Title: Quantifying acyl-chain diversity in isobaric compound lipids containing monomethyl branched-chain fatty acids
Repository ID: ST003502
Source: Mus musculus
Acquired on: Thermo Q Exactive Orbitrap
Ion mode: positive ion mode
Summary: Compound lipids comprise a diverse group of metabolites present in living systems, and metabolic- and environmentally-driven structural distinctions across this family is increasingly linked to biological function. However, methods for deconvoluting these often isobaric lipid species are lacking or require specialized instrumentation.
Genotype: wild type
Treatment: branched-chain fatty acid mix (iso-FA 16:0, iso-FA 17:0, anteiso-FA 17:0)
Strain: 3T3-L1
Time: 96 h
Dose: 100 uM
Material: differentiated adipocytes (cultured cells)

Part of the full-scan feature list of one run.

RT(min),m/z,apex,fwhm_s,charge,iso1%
20.87,979.757,3.5e5,9,1,66
20.87,698.255,3.1e5,7,3,112
20.88,792.551,1.6e6,7,1,50
20.88,781.620,1.3e6,8,1,42
20.88,726.566,4.5e5,6,1,47
20.90,822.659,2.3e6,5,1,46
20.90,586.504,1.0e6,8,1,33
20.90,844.640,5.5e5,7,1,41
20.90,690.542,5.0e5,9,1,39
20.90,838.632,3.7e5,5,-,-
20.90,792.590,3.4e5,12,1,47
20.91,833.650,3.2e6,8,1,54
20.91,580.603,5.3e5,6,1,37
20.91,798.635,4.7e5,16,1,77
20.91,547.471,4.5e5,5,1,53
20.91,633.449,3.9e5,9,-,-
20.91,679.430,3.6e5,9,1,42
20.92,367.284,1.2e6,7,1,27
20.94,694.598,2.1e6,7,1,47
20.94,680.582,2.1e6,7,1,42
20.94,708.613,1.4e6,7,1,44
20.94,722.629,1.0e6,7,1,51
20.94,738.540,8.9e5,6,1,46
20.94,422.326,5.0e5,72,-,-
20.95,617.475,1.6e6,8,1,43
20.95,659.464,1.1e6,7,1,44
20.95,748.620,6.2e5,8,1,52
20.95,766.618,5.8e5,9,1,66
20.95,780.630,3.2e5,11,-,-
20.97,798.598,2.5e6,7,1,50
20.97,551.551,1.8e6,7,1,40
20.97,652.671,1.2e6,8,1,43
20.97,639.659,6.5e5,6,1,20
20.98,720.553,6.5e5,7,1,50
20.98,634.452,3.3e5,57,-,-
21.00,566.550,3.1e6,6,1,37
21.00,724.608,1.7e6,13,1,46
21.00,824.613,1.2e6,9,1,42
21.00,588.532,1.2e6,6,1,41
21.00,822.752,4.0e5,7,-,-
21.00,841.649,3.8e5,6,-,-
21.00,820.738,3.7e5,9,-,-
21.00,782.651,3.7e5,6,1,47
21.00,848.770,3.5e5,8,-,-
21.00,778.574,3.4e5,8,-,-
21.01,750.624,1.0e6,10,1,59
21.01,605.550,9.6e5,6,1,44
21.01,1492.132,3.8e5,4,1,81
21.01,847.689,3.7e5,6,1,39
21.03,768.551,3.1e6,9,1,50
21.03,807.635,2.0e6,7,1,49
21.03,636.556,8.8e5,10,1,44
21.03,796.621,8.4e5,5,1,54
21.03,718.569,7.3e5,16,1,51
21.03,752.639,6.3e5,13,1,41
21.03,641.512,4.9e5,14,1,46
21.03,1442.402,3.1e5,5,1,130
21.03,465.358,3.1e5,11,1,30
21.04,784.585,1.2e6,8,-,-
21.04,653.512,5.7e5,7,1,44
21.04,790.530,5.2e5,9,1,44
21.05,780.590,1.8e6,7,1,50
21.05,648.555,1.0e6,6,1,38
21.05,435.321,6.9e5,65,1,34
21.05,776.558,6.9e5,10,1,53
21.05,572.524,4.0e5,6,-,-
21.07,612.592,3.2e6,7,1,41
21.07,756.634,1.3e6,6,1,49
21.07,779.621,8.9e5,8,-,-
21.07,626.571,5.3e5,6,1,50
21.07,674.571,4.8e5,7,1,45
21.07,679.527,3.0e5,6,1,41
21.08,563.503,2.4e6,16,1,39
21.08,664.551,1.7e6,9,1,45
21.08,327.289,1.4e6,7,1,20
21.08,311.258,1.2e6,7,1,24
21.08,619.469,7.4e5,13,1,41
21.08,828.647,4.6e5,10,1,58
21.08,692.583,3.9e5,9,-,-
21.08,669.507,3.3e5,9,1,47
21.10,830.648,1.0e6,7,1,55
21.10,808.666,5.1e5,8,1,66
21.10,993.772,3.1e5,11,1,69
21.13,660.556,8.8e5,6,1,42
21.13,803.543,6.9e5,17,1,56
21.13,665.511,4.7e5,6,1,44
21.14,429.240,1.1e6,24,1,26
21.14,840.647,9.8e5,6,1,55
21.14,702.566,6.9e5,7,1,46
21.14,574.556,6.4e5,5,1,49
21.14,798.637,5.9e5,10,-,-
21.14,592.566,5.1e5,5,1,62
21.14,385.274,3.5e5,6,1,20
21.14,614.549,3.1e5,4,-,-
21.16,821.651,1.6e6,6,1,54
21.17,833.241,1.6e6,6,1,79
21.17,605.584,9.4e5,5,1,40
21.17,772.621,9.0e5,10,1,42
21.17,734.569,5.7e5,8,1,39
21.17,746.605,3.3e5,8,1,42
21.17,570.546,3.1e5,5,1,35
21.19,577.480,1.9e6,6,1,35
21.19,832.240,1.8e6,6,-,-
21.20,313.273,1.4e6,7,1,22
21.20,339.289,1.2e6,7,1,27
21.20,299.258,1.1e6,6,1,19
21.20,572.525,1.1e6,5,1,32
21.20,537.488,9.6e5,6,1,42
21.20,782.650,6.8e5,7,1,45
21.20,653.510,5.9e5,6,1,35
21.20,805.640,4.0e5,10,1,27
21.21,624.556,3.5e6,6,1,39
21.21,629.511,2.0e6,8,1,54
21.21,325.273,1.4e6,6,1,22
21.21,648.556,8.4e5,7,1,39
21.21,589.519,8.0e5,7,1,34
21.21,581.514,6.0e5,5,1,50
21.21,521.456,3.9e5,9,1,38
21.21,802.574,3.6e5,8,-,-
21.23,381.299,3.4e6,6,1,28
21.23,722.629,3.1e6,7,1,50
21.23,673.480,2.4e6,8,1,44
21.23,760.585,1.6e6,9,1,48
21.23,547.472,1.0e6,6,1,42
21.24,768.590,2.4e6,7,1,60
21.24,736.645,2.4e6,7,1,48
21.24,794.605,4.7e5,9,1,39
21.24,732.552,3.1e5,4,-,-
21.26,776.556,1.5e6,6,1,49
21.26,712.608,1.3e6,10,1,47
21.26,790.571,5.1e5,8,1,46
21.26,798.539,4.0e5,6,1,50
21.26,825.686,3.0e5,8,1,48
21.27,773.653,1.8e6,8,1,38
21.27,467.373,5.9e5,10,1,28
21.27,1517.421,3.6e5,5,1,105
21.27,795.638,3.2e5,7,1,67
21.29,748.620,1.2e6,7,1,44
21.30,600.520,3.5e6,13,1,38
21.30,655.569,2.9e6,13,1,22
21.30,743.579,2.2e6,12,1,50
21.30,766.655,1.2e6,12,1,52
21.30,647.465,9.4e5,13,1,44
21.30,683.601,9.1e5,12,-,-
21.30,367.284,6.4e5,6,1,25
21.30,535.472,3.2e5,9,1,37
21.31,770.600,8.1e5,12,1,44
21.31,774.635,8.0e5,12,1,65
21.31,711.632,5.8e5,11,-,-
21.31,605.475,5.4e5,7,1,31
21.33,764.639,1.8e6,11,1,55
21.33,818.648,9.0e5,6,1,43
21.33,353.268,7.5e5,6,1,19
21.33,355.284,6.2e5,13,1,29
21.33,778.655,5.2e5,7,-,-
21.33,796.665,5.1e5,6,1,61
21.34,798.600,1.6e6,7,1,63
21.34,1265.846,9.7e5,8,1,75
21.34,465.357,7.4e5,12,1,29
21.34,662.572,6.5e5,9,1,44
21.34,820.582,3.9e5,6,1,48
21.34,812.698,3.6e5,8,-,-
21.34,667.529,3.0e5,9,1,59
21.36,678.566,2.7e6,12,1,46
21.36,310.310,2.4e6,6,1,21
21.36,282.279,2.4e6,6,1,21
21.36,1152.108,2.2e6,7,1,83
21.36,609.604,1.4e6,7,-,-
21.36,972.734,1.0e6,6,1,43
21.36,603.522,8.2e5,7,1,37
21.36,994.716,8.2e5,5,1,59
21.36,281.295,7.5e5,6,1,15
21.36,1287.828,6.8e5,7,1,75
21.36,1130.126,6.6e5,4,1,74
21.36,824.652,6.0e5,7,1,56
21.36,623.619,5.7e5,7,-,-
21.36,549.488,5.5e5,8,1,46
21.36,706.598,5.5e5,13,-,-
21.36,714.566,3.7e5,6,1,44
21.37,309.326,5.5e5,6,1,25
21.37,636.556,4.4e5,8,1,47
21.37,596.610,3.8e5,7,1,44
21.37,686.571,3.7e5,7,1,61
21.39,799.668,2.4e6,8,1,54
21.39,821.650,6.4e5,9,1,45
21.39,641.513,3.0e5,8,1,67
21.40,562.556,4.4e5,6,1,40
21.40,704.556,3.7e5,6,1,50
21.42,730.574,3.1e6,8,1,53
21.42,591.495,2.1e6,6,-,-
21.42,752.556,7.6e5,8,1,43
21.43,792.633,6.1e5,6,1,38
21.43,327.289,3.6e5,6,-,-
21.44,816.647,1.6e6,10,1,60
21.44,683.522,4.9e5,10,1,42
21.44,770.650,4.1e5,7,1,47
21.46,756.586,9.6e5,34,-,-
21.46,946.719,6.0e5,6,1,69
21.46,780.590,5.3e5,6,1,49
21.46,968.700,4.9e5,6,1,63
21.46,466.379,3.5e5,126,-,-
21.47,790.630,1.1e6,7,1,53
21.47,842.662,6.5e5,8,1,62
21.49,851.638,5.8e5,5,1,37
21.49,826.667,4.0e5,8,1,50
21.49,893.624,3.1e5,7,1,46
21.50,756.634,4.1e5,6,1,46
21.50,903.653,4.0e5,8,1,65
21.52,395.315,8.5e5,14,1,30
21.53,906.259,9.6e5,6,-,-
21.53,907.259,9.2e5,5,1,66
21.56,643.527,3.3e6,6,1,37
21.56,586.540,3.1e6,6,1,46
21.56,551.503,2.9e6,6,1,42
21.56,757.594,1.2e6,17,1,54
21.56,603.534,1.2e6,7,1,48
21.56,687.495,1.0e6,15,1,52
21.56,633.485,7.9e5,6,1,35
21.56,780.671,7.0e5,21,1,52
21.56,1186.018,4.7e5,4,1,78
21.56,796.664,3.8e5,10,1,70
21.56,621.545,3.8e5,6,1,61
21.56,370.303,3.5e5,11,-,-
21.56,607.469,3.3e5,5,1,46
21.56,1212.035,3.3e5,5,1,75
21.57,752.639,2.4e6,16,1,61
21.57,782.605,2.3e6,6,1,55
21.57,381.299,1.4e6,6,1,24
21.57,595.529,1.1e6,7,1,41
21.57,808.622,8.2e5,7,-,-
21.57,732.584,6.8e5,15,-,-
21.57,716.581,5.3e5,14,1,53
21.57,690.602,5.2e5,6,1,49
21.57,804.587,5.0e5,6,1,43
21.57,569.513,3.8e5,7,-,-
21.57,646.547,3.5e5,6,-,-
21.57,580.586,3.1e5,6,-,-
21.59,726.623,1.5e6,10,1,48
21.59,341.304,1.3e6,7,1,21
21.59,535.472,8.4e5,6,1,44
21.59,690.566,5.1e5,6,1,50
21.59,561.487,3.7e5,6,1,45
21.60,688.587,6.0e5,6,1,56
21.60,794.650,4.3e5,7,1,70
21.62,768.634,1.1e6,9,1,57
21.62,728.581,7.5e5,7,1,48
21.62,773.591,5.4e5,8,1,63
21.62,311.257,3.5e5,9,-,-
21.65,810.682,3.4e6,6,1,54
21.65,630.617,4.2e5,6,-,-
21.66,792.670,2.0e6,6,1,54
21.66,367.284,1.8e6,6,1,25
21.66,661.480,1.6e6,13,1,48
21.66,369.299,1.1e6,12,-,-
21.66,693.583,8.7e5,23,-,-
21.66,744.588,4.9e5,17,-,-
21.66,770.605,3.6e5,9,-,-
21.66,341.268,3.4e5,7,-,-
21.66,575.501,3.3e5,8,1,54
21.68,827.700,1.4e6,6,1,56
21.68,619.490,9.3e5,8,1,37
21.68,602.587,4.8e5,6,1,46
21.68,620.597,4.1e5,6,1,41
21.68,1035.783,3.6e5,7,1,65
21.68,849.682,3.5e5,6,1,56
21.70,692.582,1.7e6,17,-,-
21.70,531.440,7.5e5,9,1,48
21.70,832.701,4.4e5,8,1,54
21.73,835.666,2.9e6,7,1,49
21.73,579.582,1.6e6,7,1,40
21.73,680.701,9.1e5,7,1,47
21.73,697.537,3.3e5,16,-,-
21.75,576.571,2.0e6,6,1,42
21.75,594.581,1.6e6,5,1,35
21.75,565.518,1.1e6,7,1,45
21.75,796.621,5.6e5,7,-,-
21.75,778.654,5.5e5,17,1,58
21.75,616.564,5.0e5,6,1,42
21.75,797.625,4.9e5,7,-,-
21.75,650.571,4.2e5,6,1,44
21.75,622.612,3.3e5,6,1,61
21.76,626.571,3.3e6,7,1,46
21.76,646.613,3.1e6,6,1,49
21.76,628.602,3.0e6,7,1,47
21.76,766.655,2.9e6,7,1,57
21.76,631.527,2.2e6,7,1,44
21.76,605.511,1.8e6,7,1,38
21.76,600.556,1.3e6,6,1,48
21.76,591.534,1.2e6,6,1,47
21.76,327.289,1.2e6,6,1,27
21.76,339.289,9.5e5,6,-,-
21.76,604.602,5.1e5,6,1,54
21.78,410.334,3.2e5,7,-,-
21.79,591.655,5.0e5,6,1,33
21.79,548.473,3.4e5,10,-,-
21.82,640.623,1.2e6,6,1,48
21.82,782.650,5.6e5,12,1,55
21.83,760.584,2.3e6,3,1,43
21.83,808.702,1.1e6,10,1,58
21.83,704.581,9.8e5,7,1,43
21.83,788.614,9.6e5,3,1,50
21.83,980.277,8.0e5,5,1,92
21.83,519.440,4.5e5,8,-,-
21.83,787.604,3.9e5,5,-,-
21.83,804.547,3.4e5,18,-,-
21.83,820.737,3.4e5,3,-,-
21.85,789.683,6.6e5,7,1,53
21.85,800.650,3.3e5,8,1,60
21.86,602.587,2.0e6,5,1,40
21.86,730.597,8.7e5,8,1,44
21.86,642.582,6.2e5,3,-,-
21.86,367.284,4.8e5,6,1,26
21.88,620.597,1.6e6,5,1,46
21.88,832.664,1.5e6,6,1,50
21.88,810.680,1.0e6,8,1,47
21.88,793.673,4.6e5,12,-,-
21.88,664.587,4.0e5,6,1,45
21.89,707.599,1.4e6,18,-,-
21.89,828.676,5.3e5,10,-,-
21.91,736.644,2.6e6,17,1,52
21.91,575.502,7.9e5,6,1,42
21.91,805.651,3.9e5,10,-,-
21.91,769.674,3.6e5,18,1,32
21.92,701.511,1.4e6,9,1,46
21.92,409.330,1.2e6,7,-,-
21.92,467.372,1.1e6,10,1,33
21.92,1322.071,5.4e5,6,1,84
21.92,811.642,4.4e5,9,1,31
21.92,1050.803,3.5e5,11,-,-
21.94,675.495,3.5e6,8,1,46
21.94,383.315,3.5e6,6,1,27
21.94,740.639,3.1e6,10,1,52
21.94,549.487,3.0e6,6,1,38
21.94,745.594,1.5e6,10,1,55
21.94,823.666,1.1e6,8,1,42
21.94,1296.055,1.1e6,6,1,91
21.94,523.472,5.2e5,6,1,44
21.94,727.506,4.0e5,6,1,47
21.94,637.539,3.9e5,6,1,63
21.94,717.481,3.8e5,10,1,57
21.94,649.481,3.3e5,12,-,-
21.94,846.678,3.1e5,14,1,49
21.94,579.534,3.0e5,7,1,38
21.95,792.670,9.0e5,12,-,-
21.95,806.686,5.0e5,23,-,-
21.96,768.667,6.4e5,22,-,-
21.96,1049.799,4.8e5,12,-,-
21.98,771.609,9.0e5,11,1,52
21.98,493.388,4.6e5,9,1,34
21.99,616.603,1.1e6,6,1,45
22.01,633.506,2.0e6,14,1,39
22.01,784.620,1.2e6,9,1,64
22.01,634.612,9.4e5,6,1,45
22.01,355.283,8.4e5,13,1,26
22.01,711.553,3.6e5,22,-,-
22.02,706.597,2.3e6,19,-,-
22.02,806.601,3.7e5,8,1,55
22.04,758.605,3.0e6,8,1,53
22.05,780.587,8.4e5,8,1,48
22.05,718.597,6.1e5,15,1,53
22.05,631.556,4.3e5,16,-,-
22.06,820.663,1.9e6,7,1,55
22.06,669.544,8.5e5,6,1,49
22.06,341.304,5.2e5,8,-,-
22.06,744.613,3.7e5,10,1,52
22.08,638.656,3.3e6,5,1,42
22.08,664.587,1.9e6,6,1,52
22.08,652.671,1.7e6,6,1,47
22.08,310.310,1.7e6,6,1,20
22.08,798.680,1.5e6,6,1,57
22.08,780.670,1.4e6,12,1,62
22.08,822.718,9.7e5,51,-,-
22.08,974.749,9.1e5,6,1,71
22.08,996.732,6.9e5,6,1,64
22.08,1208.171,6.6e5,5,1,96
22.08,637.634,5.3e5,5,-,-
22.08,309.326,4.9e5,6,-,-
22.09,827.670,5.8e5,13,-,-
22.09,786.630,4.6e5,15,-,-
22.11,1056.296,8.6e5,6,1,56
22.11,760.615,7.4e5,12,1,42
22.11,796.701,7.2e5,19,1,62
22.11,590.587,5.4e5,6,1,46
22.11,608.596,3.9e5,7,1,48
22.12,754.654,1.7e6,10,1,47
22.12,860.733,1.1e6,7,1,68
22.12,1055.297,8.0e5,6,-,-
22.12,1054.296,7.3e5,6,-,-
22.14,397.330,1.1e6,10,-,-
22.14,865.689,6.2e5,7,1,76
22.14,782.685,5.6e5,32,1,52
22.14,813.656,5.5e5,24,1,47
22.14,801.655,4.2e5,6,1,61
22.15,699.552,3.6e6,15,1,46
22.15,722.629,2.8e6,28,1,48
22.15,547.472,2.3e6,8,1,38
22.15,836.733,2.2e6,10,1,68
22.15,841.688,1.9e6,8,1,64
22.15,721.616,1.1e6,16,-,-
22.15,815.669,8.1e5,4,1,53
